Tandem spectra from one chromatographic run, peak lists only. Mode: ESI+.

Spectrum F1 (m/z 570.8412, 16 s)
110.072 56
129.102 26
147.077 24
156.076 16
231.125 42
284.136 63
412.229 12
483.811 11
488.801 29
489.303 25
491.321 11
497.806 14
519.314 21
570.841 100

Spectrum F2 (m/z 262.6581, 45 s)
84.045 28
84.082 10
86.097 16
93.046 7
110.072 100
111.075 6
129.101 8
136.075 16
143.116 7
207.124 7
209.106 8
211.120 16
227.114 13
235.119 7

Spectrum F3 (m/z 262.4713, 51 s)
81.047 6
83.061 8
84.046 7
84.082 32
86.099 10
110.072 100
129.104 9
139.084 7
166.062 8
185.105 5
194.129 5
209.105 6
211.118 11
227.114 10

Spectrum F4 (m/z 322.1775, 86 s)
72.082 11
84.048 4
84.083 5
86.097 3
103.055 4
110.071 4
115.086 4
120.081 100
121.083 10
129.103 4
130.101 2
219.150 7
223.112 10
241.128 7

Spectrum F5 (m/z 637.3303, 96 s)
136.074 7
181.094 3
189.126 4
251.115 7
269.124 22
270.128 4
286.154 7
432.186 8
508.284 7
511.235 3
562.297 4
619.322 5
637.328 100

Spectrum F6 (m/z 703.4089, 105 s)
173.129 5
201.125 5
241.131 5
458.274 5
543.359 5
644.011 17
645.009 6
686.379 17
687.382 7
703.410 100

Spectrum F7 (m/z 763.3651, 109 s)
129.102 100
242.186 20
245.077 32
260.108 16
261.091 12
278.117 14
358.163 14
406.211 41
486.255 11
519.299 16
596.303 14
614.315 27
746.344 10
763.364 100

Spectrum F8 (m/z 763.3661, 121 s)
129.102 70
148.061 10
201.123 18
257.161 11
357.215 17
389.149 13
407.160 16
467.261 18
485.274 42
486.276 11
535.253 34
536.257 8
616.311 15
763.365 100

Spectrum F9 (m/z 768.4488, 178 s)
147.077 8
244.130 50
279.090 10
519.312 9
590.345 8
632.892 9
633.394 7
638.371 7
646.891 30
647.388 25
647.889 9
759.447 6
759.939 7
768.448 100

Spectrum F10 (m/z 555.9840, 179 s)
70.065 5
110.073 6
124.087 8
129.102 4
156.012 8
204.044 16
226.120 4
231.124 8
251.157 6
279.091 100
280.093 15
356.144 7
373.172 8
519.314 7

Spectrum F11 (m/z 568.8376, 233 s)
70.067 7
129.103 8
133.060 8
169.134 5
198.124 7
213.087 17
226.119 36
227.122 5
230.113 100
231.117 12
339.203 21
468.246 35
469.248 9
553.335 4

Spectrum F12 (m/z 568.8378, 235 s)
70.066 10
86.097 5
129.102 12
133.061 8
198.125 7
213.088 18
226.119 39
230.114 100
231.118 10
243.136 6
339.202 24
440.252 6
468.246 40
469.251 10

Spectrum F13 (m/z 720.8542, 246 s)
86.097 18
136.076 46
148.061 20
187.109 100
215.104 12
261.143 36
469.741 30
470.239 18
483.735 15
484.238 11
540.278 11
613.804 41
614.307 34
614.815 13

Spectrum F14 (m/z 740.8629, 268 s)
129.102 14
166.085 9
185.093 23
217.134 22
226.155 29
233.094 26
245.129 15
261.091 8
263.138 100
264.141 15
326.171 11
610.823 8
633.339 11
714.380 14

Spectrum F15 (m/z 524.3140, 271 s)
86.097 8
136.076 100
137.080 11
214.155 4
240.099 5
243.137 5
249.159 27
258.108 13
271.176 7
277.155 7
288.204 10
371.193 8
401.288 9
514.370 7

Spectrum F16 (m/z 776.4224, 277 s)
197.128 9
230.113 24
245.113 100
246.116 14
296.196 17
331.161 16
342.181 11
395.264 9
455.264 13
583.323 33
584.325 12
626.351 11
707.407 11
725.417 22

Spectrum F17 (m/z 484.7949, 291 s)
120.081 22
136.075 33
169.134 30
171.113 15
181.097 16
197.129 44
199.107 43
217.134 18
280.168 16
296.197 35
298.177 100
369.248 27
397.245 95
398.247 24

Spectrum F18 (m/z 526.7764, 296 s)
120.081 100
141.102 10
166.086 34
169.098 18
199.109 18
217.134 44
219.149 37
227.103 41
245.128 31
247.143 23
316.166 10
318.182 10
326.170 9
471.225 9

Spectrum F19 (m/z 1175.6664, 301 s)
231.171 75
428.287 75
441.308 89
730.953 100
731.454 80
864.811 57
902.506 72
1079.922 54
1080.256 94
1080.589 85
1080.922 62
1094.671 55
1151.695 98
1152.695 61

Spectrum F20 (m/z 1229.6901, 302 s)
136.076 64
231.169 64
441.308 78
643.376 66
681.910 59
730.953 100
731.454 82
974.200 54
1151.693 100
1151.949 92
1152.284 85
1152.619 63
1152.697 61
1229.690 51

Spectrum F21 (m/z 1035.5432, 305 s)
120.081 23
212.141 15
226.119 14
323.171 43
392.193 55
393.192 14
395.226 16
410.205 37
491.262 37
526.270 15
543.312 13
640.366 100
641.370 40
673.336 19

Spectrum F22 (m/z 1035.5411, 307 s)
120.081 24
159.114 14
212.140 14
226.122 13
323.171 39
392.193 64
393.196 14
395.230 17
410.204 33
491.259 33
526.268 19
640.366 100
641.368 31
673.337 16

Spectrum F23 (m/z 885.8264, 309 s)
197.127 27
199.107 29
227.103 73
296.198 28
326.171 47
342.181 30
453.248 30
455.266 42
475.222 92
476.226 25
566.330 100
583.323 97
584.329 41
602.338 29

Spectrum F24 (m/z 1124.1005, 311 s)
120.081 68
169.133 84
197.128 100
213.160 71
231.170 93
310.212 93
421.172 75
441.307 100
475.223 99
583.324 90
730.951 89
731.454 74
1008.543 72
1008.880 73

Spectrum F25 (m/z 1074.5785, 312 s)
120.082 20
227.104 49
296.196 35
326.173 37
342.183 21
430.231 23
455.261 30
475.222 92
476.227 25
583.322 100
584.322 31
638.350 46
1057.546 29
1058.545 27

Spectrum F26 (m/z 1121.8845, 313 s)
120.081 62
136.075 75
169.134 100
185.165 53
197.129 78
213.160 57
231.170 63
310.213 78
441.308 73
583.327 61
730.954 76
731.455 63
744.078 52
1094.666 52

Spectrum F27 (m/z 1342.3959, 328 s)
227.103 29
300.192 16
326.170 31
340.163 12
455.264 15
475.222 100
476.224 26
583.324 65
584.327 24
638.350 25
1032.610 27
1033.612 16
1057.537 43
1058.543 28

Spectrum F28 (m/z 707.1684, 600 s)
184.074 67
185.077 5
224.064 4
225.042 4
225.064 4
299.060 7
301.059 3
355.062 6
356.071 10
357.067 12
359.027 4
360.024 4
361.036 6
707.171 100

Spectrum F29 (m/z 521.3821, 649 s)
521.386 100

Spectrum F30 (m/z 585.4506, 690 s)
529.382 5
585.448 100

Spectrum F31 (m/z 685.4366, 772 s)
684.414 5
685.439 100

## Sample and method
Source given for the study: food metagenome
MS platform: maXis
Method: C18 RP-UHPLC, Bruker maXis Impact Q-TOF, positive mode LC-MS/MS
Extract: ethanol
Material: food and beverage
Title: Global Foodomics dataset 3500
